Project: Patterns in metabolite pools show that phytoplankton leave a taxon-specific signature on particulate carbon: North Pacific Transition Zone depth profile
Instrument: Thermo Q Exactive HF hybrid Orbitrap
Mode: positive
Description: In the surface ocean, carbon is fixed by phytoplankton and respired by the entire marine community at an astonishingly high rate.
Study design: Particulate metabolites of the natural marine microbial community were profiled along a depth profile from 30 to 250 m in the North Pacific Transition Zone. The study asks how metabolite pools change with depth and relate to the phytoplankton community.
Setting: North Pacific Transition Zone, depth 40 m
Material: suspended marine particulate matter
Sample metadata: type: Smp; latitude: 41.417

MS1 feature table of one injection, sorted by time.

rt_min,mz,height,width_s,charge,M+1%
12.53,406.084,1.1e5,6,-,-
12.53,731.303,9.2e4,7,-,-
12.53,587.228,8.3e4,10,-,-
12.53,225.207,8.3e4,205,-,-
12.53,501.214,8.0e4,6,-,-
12.53,687.217,6.1e4,7,-,-
12.53,379.150,5.8e4,7,-,-
12.53,346.209,5.6e4,12,-,-
12.53,568.104,4.9e4,7,-,-
12.53,353.207,4.5e4,69,-,-
12.55,168.079,2.5e5,14,-,-
12.55,305.182,1.6e5,8,-,-
12.55,546.181,1.2e5,10,-,-
12.55,284.172,1.2e5,10,-,-
12.55,717.190,9.3e4,6,-,-
12.55,540.164,8.5e4,8,-,-
12.55,275.171,7.9e4,7,-,-
12.55,365.207,7.3e4,143,-,-
12.55,524.199,6.6e4,6,-,-
12.55,842.260,6.0e4,5,-,-
12.55,191.093,4.5e4,56,-,-
12.55,131.047,4.4e4,6,-,-
12.55,709.197,4.0e4,4,-,-
12.56,98.985,9.7e4,22,-,-
12.56,459.248,8.0e4,12,-,-
12.56,82.066,5.9e4,15,-,-
12.56,246.134,4.9e4,28,-,-
12.56,227.524,4.9e4,9,-,-
12.56,651.123,4.4e4,5,-,-
12.56,277.199,4.1e4,115,-,-
12.58,488.105,2.5e5,8,1,21
12.58,295.114,2.4e5,6,-,-
12.58,149.058,1.5e5,8,-,-
12.58,85.029,1.1e5,7,-,-
12.58,552.139,8.0e4,10,-,-
12.58,195.088,7.2e4,207,-,-
12.58,172.060,4.7e4,14,-,-
12.58,376.219,3.9e4,10,-,-
12.59,341.051,3.7e5,10,1,14
12.59,170.042,2.4e5,9,-,-
12.59,363.033,2.0e5,11,-,-
12.59,398.041,2.0e5,11,-,-
12.59,466.123,2.0e5,7,-,-
12.59,480.114,1.6e5,8,-,-
12.59,339.077,1.3e5,10,-,-
12.59,131.034,1.2e5,8,-,-
12.59,613.175,1.2e5,6,-,-
12.59,524.118,9.6e4,12,-,-
12.59,574.121,9.5e4,10,-,-
12.59,502.096,9.1e4,8,-,-
12.59,134.081,8.2e4,11,-,-
12.59,510.087,7.7e4,9,-,-
12.59,504.070,6.7e4,9,-,-
12.59,332.193,5.9e4,8,-,-
12.59,544.149,5.8e4,8,-,-
12.59,151.050,5.8e4,81,-,-
12.59,587.750,5.6e4,21,-,-
12.59,226.038,5.4e4,8,-,-
12.59,147.596,5.2e4,7,-,-
12.59,148.527,4.9e4,6,-,-
12.59,85.051,4.8e4,182,-,-
12.61,333.061,2.6e5,10,1,14
12.61,227.034,1.5e5,14,-,-
12.61,355.042,1.3e5,10,-,-
12.61,278.081,1.3e5,9,-,-
12.61,361.059,1.2e5,11,-,-
12.61,317.096,1.0e5,7,-,-
12.61,381.130,6.7e4,9,-,-
12.61,532.069,5.2e4,9,-,-
12.61,397.095,5.0e4,12,-,-
12.61,526.052,5.0e4,8,-,-
12.61,297.108,4.1e4,8,-,-
12.61,564.213,4.1e4,6,-,-
12.61,211.300,4.1e4,28,-,-
12.61,93.045,4.0e4,18,-,-
12.61,122.097,3.9e4,71,-,-
12.63,252.048,4.0e4,24,-,-
12.63,516.127,4.0e4,6,-,-
12.64,403.112,1.4e5,14,-,-
12.64,268.060,1.2e5,14,-,-
12.64,353.109,9.8e4,13,-,-
12.64,546.099,6.5e4,11,-,-
12.64,377.024,5.5e4,10,-,-
12.64,689.211,4.6e4,13,-,-
12.64,277.170,4.0e4,22,-,-
12.66,375.090,8.0e4,7,-,-
12.66,249.016,7.4e4,7,-,-
12.66,284.993,4.8e4,6,-,-
12.66,369.074,4.2e4,7,-,-
12.67,650.231,1.4e5,10,1,22
12.67,292.152,1.3e5,16,2,39
12.67,214.006,8.8e4,8,-,-
12.67,455.117,7.7e4,9,-,-
12.69,434.187,2.0e5,9,1,17
12.69,277.103,5.9e4,10,-,-
12.70,144.066,3.3e5,8,-,-
12.70,264.090,1.7e5,7,-,-
12.70,98.061,9.6e4,12,-,-
12.70,417.143,6.5e4,14,-,-
12.70,264.014,4.5e4,4,-,-
12.74,190.082,8.8e4,12,-,-
12.74,222.050,4.3e4,6,-,-
12.75,182.058,7.3e4,10,-,-
12.75,275.053,5.7e4,6,-,-
12.75,453.122,5.5e4,9,-,-
12.75,401.106,4.2e4,10,-,-
12.75,448.166,4.0e4,7,-,-
12.77,445.165,1.8e5,27,1,22
12.77,199.991,1.3e5,13,-,-
12.77,361.075,1.0e5,7,-,-
12.77,186.053,4.7e4,8,-,-
12.78,254.045,2.0e5,9,1,10
12.78,116.035,7.7e4,8,-,-
12.78,213.018,7.0e4,9,-,-
12.78,285.119,6.8e4,11,-,-
12.78,311.046,6.7e4,6,-,-
12.78,180.087,5.7e4,8,-,-
12.78,438.067,5.2e4,5,-,-
12.78,384.026,5.1e4,8,-,-
12.78,339.093,5.1e4,6,-,-
12.78,538.099,4.8e4,7,-,-
12.78,274.103,4.1e4,7,-,-
12.80,389.097,2.2e5,10,1,14
12.80,305.029,1.9e5,6,-,-
12.80,333.028,1.8e5,8,-,-
12.80,74.024,1.8e5,8,-,-
12.80,327.011,1.7e5,8,-,-
12.80,335.064,1.7e5,12,-,-
12.80,201.035,1.2e5,20,-,-
12.80,220.082,1.0e5,8,-,-
12.80,156.027,8.6e4,6,-,-
12.80,235.000,8.4e4,10,-,-
12.80,355.010,7.4e4,8,-,-
12.80,193.983,5.8e4,8,-,-
12.80,411.079,4.6e4,11,-,-
12.80,482.031,4.4e4,7,-,-
12.80,460.049,4.4e4,6,-,-
12.80,348.993,4.3e4,8,-,-
12.80,157.061,4.0e4,8,-,-
12.81,123.056,6.7e4,51,-,-
12.81,270.977,5.5e4,12,-,-
12.84,241.080,6.1e4,11,-,-
12.86,303.178,3.0e5,13,-,-
12.86,235.967,5.0e4,12,-,-
12.89,219.098,1.8e5,12,-,-
12.89,275.135,1.6e5,9,-,-
12.92,213.094,1.1e5,12,-,-
12.92,587.249,5.3e4,34,2,52
12.92,269.035,5.0e4,53,-,-
12.92,305.171,3.9e4,9,-,-
12.94,176.067,3.5e5,8,-,-
12.94,187.144,2.0e5,15,-,-
12.94,489.115,6.7e4,9,-,-
12.94,352.028,3.9e4,7,-,-
12.97,308.064,1.2e5,10,-,-
12.97,330.046,7.0e4,11,-,-
12.97,582.061,6.0e4,11,-,-
12.99,112.051,2.1e5,16,-,-
12.99,560.079,1.8e5,9,1,22
12.99,292.036,1.6e5,41,-,-
12.99,275.171,1.3e5,19,-,-
12.99,247.129,9.1e4,10,-,-
12.99,105.111,5.0e4,19,-,-
13.00,308.001,4.9e4,20,-,-
13.02,318.060,7.7e4,8,-,-
13.02,340.042,5.2e4,9,-,-
13.03,249.108,4.3e4,14,-,-
13.05,214.943,4.7e4,21,-,-
13.06,80.948,2.2e5,43,-,-
13.06,128.954,2.0e5,20,-,-
13.06,294.033,5.7e4,90,-,-
13.06,202.922,4.2e4,17,-,-
13.08,82.946,7.7e4,38,-,-
13.08,205.082,7.2e4,8,-,-
13.08,123.041,6.1e4,39,-,-
13.08,285.030,4.9e4,71,-,-
13.09,234.145,1.3e5,14,-,-
13.11,216.985,8.8e4,17,-,-
13.11,233.113,5.7e4,10,-,-
13.11,349.995,5.2e4,24,-,-
13.16,173.021,1.1e5,19,-,-
13.19,289.162,1.8e5,16,-,-
13.21,521.149,1.1e5,9,-,-
13.22,189.005,1.2e5,10,-,-
13.22,195.003,1.0e5,18,-,-
13.24,204.134,1.8e5,13,-,-
13.24,276.119,9.8e4,9,-,-
13.24,378.111,4.9e4,9,-,-
13.24,202.033,4.9e4,9,-,-
13.24,265.041,4.1e4,9,-,-
13.25,243.059,1.7e5,9,-,-
13.25,167.023,1.4e5,7,-,-
13.25,261.155,1.0e5,15,-,-
13.25,261.037,6.8e4,10,-,-
13.25,299.121,5.6e4,8,-,-
13.25,260.053,5.5e4,7,-,-
13.25,346.066,4.3e4,6,-,-
13.27,308.116,2.2e5,9,1,19
13.27,277.140,2.0e5,8,-,-
13.27,98.985,1.3e5,26,-,-
